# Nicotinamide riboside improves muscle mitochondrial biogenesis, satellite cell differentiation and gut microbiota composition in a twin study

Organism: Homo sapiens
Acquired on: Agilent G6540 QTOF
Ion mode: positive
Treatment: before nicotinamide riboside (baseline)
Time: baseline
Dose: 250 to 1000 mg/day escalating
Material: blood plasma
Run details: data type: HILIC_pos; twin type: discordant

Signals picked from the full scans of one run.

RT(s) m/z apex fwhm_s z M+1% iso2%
272 176.011 5.7e2 2 - - -
272 392.288 5.3e2 32 - - -
272 312.157 4.4e2 7 - - -
273 142.097 1.1e3 7 - - -
273 226.159 8.5e2 12 - - -
273 164.073 8.2e2 4 - - -
273 513.419 6.4e2 12 - - -
273 241.156 6.3e2 2 - - -
273 256.174 6.2e2 9 - - -
273 309.300 4.5e2 7 - - -
273 242.225 3.9e2 6 - - -
274 395.353 7.4e2 11 - - -
274 408.178 7.0e2 14 - - -
274 210.159 5.0e2 12 - - -
274 672.525 4.7e2 16 - - -
274 213.197 4.5e2 14 - - -
274 244.191 8.4e2 34 - - -
274 312.327 7.4e2 13 - - -
275 239.148 8.1e2 10 - - -
275 180.049 7.2e2 7 - - -
275 644.490 5.6e2 9 - - -
275 162.125 4.9e2 4 - - -
275 203.064 4.5e2 23 - - -
275 111.055 4.2e2 13 - - -
276 378.322 4.2e2 6 - - -
276 150.113 4.1e2 6 - - -
276 746.562 4.0e2 12 - - -
276 339.345 9.9e2 7 - - -
276 276.195 6.5e2 9 - - -
276 628.497 5.0e2 15 - - -
276 283.174 4.8e2 7 - - -
277 212.144 8.6e2 7 - - -
277 130.050 6.5e2 2 - - -
277 658.510 6.3e2 20 - - -
277 708.492 5.1e2 7 - - -
277 199.130 4.4e2 7 - - -
277 272.231 9.2e2 4 - - -
277 209.137 5.9e2 5 - - -
277 196.145 4.3e2 15 - - -
277 285.298 4.1e2 12 - - -
278 158.067 1.8e3 11 - - -
278 175.144 1.3e3 4 - - -
278 430.163 6.7e2 18 - - -
278 210.162 4.6e2 12 - - -
278 145.103 3.9e2 5 - - -
278 176.145 3.8e2 8 - - -
278 351.327 3.7e2 2 - - -
279 193.142 8.6e2 6 - - -
279 155.117 6.1e2 4 - - -
279 136.113 4.0e2 6 - - -
279 262.253 3.7e2 8 - - -
279 224.129 1.4e3 7 - - -
279 382.379 9.0e2 7 - - -
279 222.113 6.5e2 19 - - -
279 59.060 5.6e2 2 - - -
279 428.379 4.8e2 6 - - -
279 295.209 4.6e2 8 - - -
280 80.947 1.1e3 3 - - -
280 707.490 9.2e2 7 - - -
280 309.225 5.6e2 9 - - -
280 435.322 5.0e2 7 - - -
280 250.177 6.3e2 9 - - -
280 557.438 3.9e2 7 - - -
281 217.105 1.8e3 2 - - -
281 173.079 1.6e3 4 - - -
281 685.431 4.7e2 5 - - -
282 1451.720 9.9e2 10 1 42 -
282 501.373 5.5e2 6 - - -
282 975.313 5.2e2 3 2 182 -
282 1553.695 4.7e2 9 - - -
282 1009.305 4.1e2 9 - - -
282 1179.273 6.5e2 9 - - -
282 561.393 3.8e2 4 - - -
282 89.288 3.7e2 4 - - -
283 132.003 2.0e3 7 - - -
283 443.333 1.3e3 9 - - -
283 804.841 1.0e3 7 - - -
283 487.360 8.4e2 9 - - -
283 1383.231 5.9e2 8 - - -
283 473.342 4.6e2 9 - - -
283 102.424 3.9e2 6 - - -
283 304.102 1.6e3 4 - - -
283 736.853 7.4e2 7 - - -
283 531.382 5.7e2 7 - - -
283 1044.802 4.0e2 11 - - -
284 259.151 4.9e2 16 - - -
284 55.074 4.8e2 6 - - -
284 1384.735 3.7e2 10 - - -
285 399.307 1.1e3 7 1 35 -
285 1519.709 9.1e2 9 - - -
285 102.228 4.9e2 4 - - -
285 245.136 4.7e2 14 - - -
285 77.072 4.5e2 6 - - -
285 488.361 3.7e2 4 - - -
285 1586.692 2.1e3 9 - - -
285 907.825 8.7e2 10 - - -
285 385.292 7.7e2 7 - - -
285 1247.258 5.3e2 7 2 167 -
285 251.137 4.8e2 7 - - -
286 1144.776 1.5e3 9 - - -
286 1416.724 1.0e3 8 1 40 -
286 413.322 7.5e2 7 - - -
286 369.297 6.3e2 10 - - -
286 1587.205 6.2e2 7 2 115 -
286 1111.288 6.0e2 9 - - -
286 1077.289 5.7e2 9 2 69 -
286 429.317 5.5e2 7 - - -
286 54.924 5.2e2 9 - - -
286 341.264 4.5e2 13 - - -
287 1451.220 8.1e2 5 - - -
287 1281.253 7.0e2 8 - - -
287 457.348 6.3e2 9 - - -
287 1349.246 6.2e2 7 - - -
287 704.866 5.3e2 10 - - -
287 1213.268 4.9e2 9 - - -
287 941.319 4.5e2 4 - - -
287 907.324 4.4e2 7 - - -
287 65.769 3.7e2 5 - - -
287 1076.790 1.6e3 8 1 24 -
287 1552.697 1.1e3 8 - - -
287 1280.751 1.0e3 9 - - -
287 940.819 9.9e2 10 - - -
287 1484.712 9.5e2 9 1 35 -
287 771.851 9.4e2 11 1 42 -
287 1349.232 6.4e2 10 - - -
287 1315.246 5.9e2 6 2 162 -
287 1519.204 5.9e2 9 - - -
287 975.303 4.4e2 7 - - -
288 1212.766 1.3e3 10 - - -
288 1008.803 1.2e3 9 1 24 -
288 1348.738 1.0e3 9 - - -
288 1417.224 6.7e2 5 - - -
288 1145.279 6.6e2 8 - - -
288 1043.300 6.2e2 9 2 151 -
288 1485.210 5.7e2 8 - - -
288 1553.195 5.6e2 7 - - -
288 355.281 9.6e2 11 - - -
288 360.323 9.3e2 21 - - -
288 872.830 8.3e2 9 - - -
288 559.515 6.5e2 13 - - -
288 317.192 4.5e2 5 - - -
288 1016.797 4.4e2 10 - - -
289 948.808 5.9e2 8 - - -
289 1152.768 5.8e2 4 - - -
289 157.133 5.2e2 6 - - -
289 1097.783 4.6e2 4 - - -
290 173.079 2.0e3 19 - - -
290 406.328 7.5e2 15 - - -
290 226.157 7.5e2 5 - - -
290 1236.726 5.5e2 10 - - -
290 425.365 4.9e2 23 - - -
290 196.126 4.4e2 4 - - -
290 1220.755 4.2e2 11 - - -
290 350.322 8.6e2 5 - - -
290 600.469 5.5e2 4 - - -
290 1084.783 5.3e2 6 - - -
290 1508.674 4.8e2 9 - - -
290 201.109 4.6e2 5 - - -
290 969.796 4.6e2 4 - - -
290 227.175 4.4e2 7 - - -
290 156.112 4.3e2 9 - - -
290 1356.731 4.0e2 7 - - -
290 587.546 3.7e2 13 - - -
291 570.457 1.4e3 106 - - -
291 608.874 1.3e3 10 - - -
291 255.097 8.8e2 3 - - -
291 1032.766 6.7e2 11 - - -
291 1372.700 5.9e2 5 - - -
291 1100.755 5.7e2 11 - - -
291 1304.728 4.8e2 2 - - -
291 422.348 4.0e2 5 - - -
291 1440.688 3.8e2 6 - - -
291 584.470 6.9e2 14 - - -
291 964.778 6.7e2 11 - - -
291 1168.738 6.1e2 9 - - -
291 744.848 4.9e2 10 - - -
291 966.779 4.2e2 5 - - -
291 1034.761 3.9e2 8 - - -
291 376.318 3.8e2 5 - - -
292 215.125 4.8e2 9 - - -
292 242.157 4.6e2 7 - - -
292 363.306 4.5e2 6 - - -
292 1288.749 4.4e2 4 - - -
292 407.331 3.8e2 12 - - -
293 408.368 1.3e3 117 - - -
293 350.326 1.1e3 16 - - -
293 601.944 9.4e2 2 - - -
293 669.934 8.9e2 3 - - -
293 737.915 7.4e2 3 - - -
293 450.317 6.9e2 10 - - -
293 295.211 4.8e2 7 - - -
293 136.112 4.5e2 5 - - -
293 122.054 4.2e2 20 - - -
293 194.022 1.3e3 2 - - -
293 182.079 1.2e3 3 - - -
293 540.445 1.0e3 48 - - -
293 465.971 8.1e2 2 - - -
293 104.053 7.6e2 3 - - -
293 873.893 6.7e2 2 - - -
293 941.878 3.8e2 4 - - -
